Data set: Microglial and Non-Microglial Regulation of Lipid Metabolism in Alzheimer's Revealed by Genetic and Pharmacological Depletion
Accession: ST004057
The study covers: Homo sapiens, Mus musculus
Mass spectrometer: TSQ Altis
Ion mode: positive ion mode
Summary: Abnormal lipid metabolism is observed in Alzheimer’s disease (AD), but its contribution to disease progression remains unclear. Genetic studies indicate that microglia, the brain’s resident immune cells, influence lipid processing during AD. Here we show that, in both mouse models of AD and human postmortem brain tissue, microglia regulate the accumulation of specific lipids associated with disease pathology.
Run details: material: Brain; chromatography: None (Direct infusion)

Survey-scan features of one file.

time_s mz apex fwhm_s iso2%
378 977.7 2.7e5 20 -
378 616.8 2.5e5 11 -
378 973.5 2.4e5 20 -
379 677.6 2.6e5 10 -
379 650.0 2.5e5 13 -
379 926.9 2.1e5 15 -
379 997.1 1.3e5 10 -
380 729.5 3.0e5 54 -
380 659.7 2.9e5 33 -
380 674.4 2.7e5 22 -
380 883.0 2.7e5 16 -
380 893.7 2.6e5 18 -
380 640.4 2.5e5 14 -
380 913.8 2.4e5 9 -
380 619.9 2.4e5 5 -
380 929.2 2.1e5 19 -
380 613.2 3.0e5 29 -
380 888.2 2.9e5 14 -
380 967.9 2.7e5 14 -
380 632.3 2.6e5 26 -
380 904.9 2.6e5 31 -
380 953.5 2.4e5 6 -
380 923.9 2.3e5 22 -
380 676.0 2.0e5 6 -
381 894.2 2.7e5 7 -
381 604.0 2.5e5 7 -
381 934.1 2.4e5 15 -
381 718.2 2.3e5 7 -
381 644.3 2.0e5 3 -
382 825.4 2.9e5 20 -
382 661.0 2.9e5 14 -
382 665.5 2.7e5 29 -
382 864.0 2.5e5 8 -
382 633.0 2.2e5 12 -
382 918.9 2.1e5 9 -
383 905.5 2.9e5 31 -
384 896.1 2.6e5 27 -
384 970.5 2.4e5 57 -
384 973.8 2.1e5 8 -
384 649.5 2.4e5 10 -
